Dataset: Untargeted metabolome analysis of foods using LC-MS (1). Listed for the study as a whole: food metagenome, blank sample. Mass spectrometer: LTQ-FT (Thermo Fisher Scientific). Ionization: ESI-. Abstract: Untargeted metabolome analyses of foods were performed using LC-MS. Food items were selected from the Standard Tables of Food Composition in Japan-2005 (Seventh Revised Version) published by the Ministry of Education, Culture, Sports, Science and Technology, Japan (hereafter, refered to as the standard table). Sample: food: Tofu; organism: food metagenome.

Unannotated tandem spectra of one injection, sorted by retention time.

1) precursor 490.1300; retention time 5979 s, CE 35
454.1905 Th / 100

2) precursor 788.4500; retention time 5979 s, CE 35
279.2879 Th / 13
329.2610 Th / 16
441.2695 Th / 3
443.3086 Th / 4
454.2455 Th / 8
455.5286 Th / 18
456.3215 Th / 100
457.2628 Th / 88
458.2126 Th / 82
749.6086 Th / 10
750.6052 Th / 19
751.5972 Th / 15
752.5416 Th / 9

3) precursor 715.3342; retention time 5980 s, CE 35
461.3588 Th / 3
668.7299 Th / 15
669.4907 Th / 100
696.7534 Th / 9
697.7187 Th / 5
699.9346 Th / 3

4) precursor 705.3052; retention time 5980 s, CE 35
269.1299 Th / 100
668.3190 Th / 10
669.3472 Th / 26
686.3879 Th / 4

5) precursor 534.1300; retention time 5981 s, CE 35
242.8901 Th / 16
243.8976 Th / 17
245.0087 Th / 11
245.9214 Th / 11
257.9475 Th / 7
258.9851 Th / 5
259.9960 Th / 6
273.1791 Th / 5
284.9167 Th / 11
286.8734 Th / 14
301.0353 Th / 5
341.0369 Th / 6
488.4556 Th / 4
489.5762 Th / 6
495.5262 Th / 7
496.3283 Th / 62
497.2618 Th / 73
498.2460 Th / 100
499.3248 Th / 24
515.1845 Th / 34
516.1705 Th / 34
517.2700 Th / 15

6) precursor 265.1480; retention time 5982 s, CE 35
80.0304 Th / 19
111.0434 Th / 27
152.1207 Th / 16
153.0193 Th / 39
164.1539 Th / 53
181.0051 Th / 11
189.1000 Th / 6
197.0238 Th / 15
205.2066 Th / 29
206.9248 Th / 12
209.2504 Th / 22
219.1030 Th / 8
221.0285 Th / 25
223.2527 Th / 9
237.0374 Th / 100
246.9730 Th / 38
247.7762 Th / 66

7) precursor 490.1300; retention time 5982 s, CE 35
454.2108 Th / 100

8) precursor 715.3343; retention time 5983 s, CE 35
669.3391 Th / 100

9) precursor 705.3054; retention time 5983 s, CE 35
269.1198 Th / 100
668.5294 Th / 5
669.3789 Th / 20

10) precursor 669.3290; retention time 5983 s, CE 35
238.9725 Th / 5
268.0876 Th / 75
269.1038 Th / 100
283.1106 Th / 6
311.0452 Th / 11
341.0823 Th / 9
609.6317 Th / 4
633.4642 Th / 7
650.7458 Th / 4
651.5587 Th / 5

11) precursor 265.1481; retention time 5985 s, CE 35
96.8769 Th / 100

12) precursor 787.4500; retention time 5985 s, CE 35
441.3312 Th / 4
454.2376 Th / 11
455.3738 Th / 14
456.2416 Th / 100
457.2712 Th / 25
748.4966 Th / 5
749.6069 Th / 7
750.5590 Th / 10
751.5759 Th / 8

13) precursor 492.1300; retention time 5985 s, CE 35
454.2500 Th / 48
455.4935 Th / 24
456.2515 Th / 100

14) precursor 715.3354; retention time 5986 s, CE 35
669.3371 Th / 100

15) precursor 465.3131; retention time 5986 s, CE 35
141.9001 Th / 4
159.0678 Th / 4
203.1345 Th / 100
336.3776 Th / 83
421.3268 Th / 27
447.3318 Th / 17
448.5176 Th / 11
449.3669 Th / 9
450.3145 Th / 3

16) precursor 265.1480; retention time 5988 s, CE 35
96.8713 Th / 100

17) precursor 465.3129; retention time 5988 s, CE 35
159.0649 Th / 5
203.0744 Th / 100
292.3264 Th / 14
318.3594 Th / 11
421.4193 Th / 26
447.2544 Th / 15
449.3766 Th / 5

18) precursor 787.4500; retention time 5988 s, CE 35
454.2142 Th / 10
455.3880 Th / 15
456.2390 Th / 100
457.3042 Th / 36
749.5181 Th / 5
750.5403 Th / 9
751.6354 Th / 10

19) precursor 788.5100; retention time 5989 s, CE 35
279.3052 Th / 73
311.2589 Th / 7
327.2488 Th / 4
329.3275 Th / 97
443.3085 Th / 6
454.6613 Th / 7
456.2759 Th / 88
457.2706 Th / 100
458.3157 Th / 97
476.4031 Th / 11
526.3490 Th / 6
701.6494 Th / 8
749.5114 Th / 7
750.5809 Th / 18
751.6495 Th / 17
752.5668 Th / 7
770.2941 Th / 6

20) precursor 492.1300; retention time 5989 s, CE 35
454.1936 Th / 42
455.3516 Th / 20
456.3034 Th / 100
457.2442 Th / 4
475.3544 Th / 5

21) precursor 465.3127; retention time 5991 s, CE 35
141.9990 Th / 3
159.1046 Th / 5
203.1235 Th / 100
292.3370 Th / 8
318.2685 Th / 10
336.3879 Th / 71
403.2267 Th / 3
447.3117 Th / 10
448.3750 Th / 5
449.4875 Th / 4

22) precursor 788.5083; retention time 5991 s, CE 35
279.2996 Th / 79
293.2345 Th / 3
441.1246 Th / 3
443.2593 Th / 6
456.1233 Th / 67
457.2516 Th / 54
458.2263 Th / 100
465.5679 Th / 4
476.3887 Th / 6
508.3806 Th / 4
526.4115 Th / 9
749.6454 Th / 5
750.6271 Th / 19
751.6083 Th / 8
752.7042 Th / 13

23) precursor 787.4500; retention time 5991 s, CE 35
441.3636 Th / 3
454.3085 Th / 10
455.5383 Th / 22
456.2440 Th / 100
457.2688 Th / 28
748.5976 Th / 4
749.4814 Th / 6
750.6251 Th / 14
751.7274 Th / 5

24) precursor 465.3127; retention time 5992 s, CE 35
159.0866 Th / 3
203.1553 Th / 63
204.0599 Th / 19
292.3385 Th / 4
318.3114 Th / 5
336.3158 Th / 35
337.3942 Th / 22
421.4303 Th / 11
422.4611 Th / 9
449.2370 Th / 100
450.2778 Th / 3
451.2964 Th / 4

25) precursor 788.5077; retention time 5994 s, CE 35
279.3167 Th / 68
313.2770 Th / 6
327.0620 Th / 3
329.2932 Th / 63
443.2656 Th / 9
454.2558 Th / 5
455.5171 Th / 24
456.2604 Th / 86
457.2498 Th / 100
458.2405 Th / 99
476.2663 Th / 5
487.3223 Th / 5
488.4232 Th / 4
508.1531 Th / 4
526.4119 Th / 22
701.5814 Th / 8
742.1108 Th / 4
750.6012 Th / 36
751.6119 Th / 9
752.5348 Th / 20
768.1432 Th / 4
772.5333 Th / 3

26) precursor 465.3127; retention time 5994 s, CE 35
203.0866 Th / 64
204.1158 Th / 16
292.3121 Th / 3
336.3160 Th / 34
337.2808 Th / 21
421.4040 Th / 8
422.3816 Th / 11
449.2863 Th / 100

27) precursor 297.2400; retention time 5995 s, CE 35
182.9812 Th / 94
184.0584 Th / 17
197.0619 Th / 4
198.0695 Th / 4
211.7764 Th / 4
225.1364 Th / 29
233.2376 Th / 4
261.9792 Th / 5
279.2575 Th / 100

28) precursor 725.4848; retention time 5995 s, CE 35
296.8426 Th / 12
298.7395 Th / 8
311.2708 Th / 100
335.1089 Th / 7
385.2036 Th / 35
413.0386 Th / 14
445.4169 Th / 7
446.4542 Th / 12
471.3528 Th / 13
551.7499 Th / 13
593.1658 Th / 10
605.5198 Th / 14
653.7598 Th / 8
655.2955 Th / 7
671.6801 Th / 9
679.4089 Th / 77
680.6979 Th / 17
681.5739 Th / 10
688.5289 Th / 12
690.7097 Th / 12
705.1970 Th / 13
707.4147 Th / 18

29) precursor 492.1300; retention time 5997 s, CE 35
454.1687 Th / 47
455.1306 Th / 21
456.2183 Th / 100
473.3225 Th / 3
475.3399 Th / 4

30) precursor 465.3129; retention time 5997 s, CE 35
158.9971 Th / 6
203.0774 Th / 92
204.0425 Th / 15
318.2678 Th / 9
319.3670 Th / 3
336.3076 Th / 66
337.3675 Th / 26
421.3809 Th / 17
422.4494 Th / 12
447.2747 Th / 4
448.4215 Th / 10
449.3076 Th / 100
451.4191 Th / 4
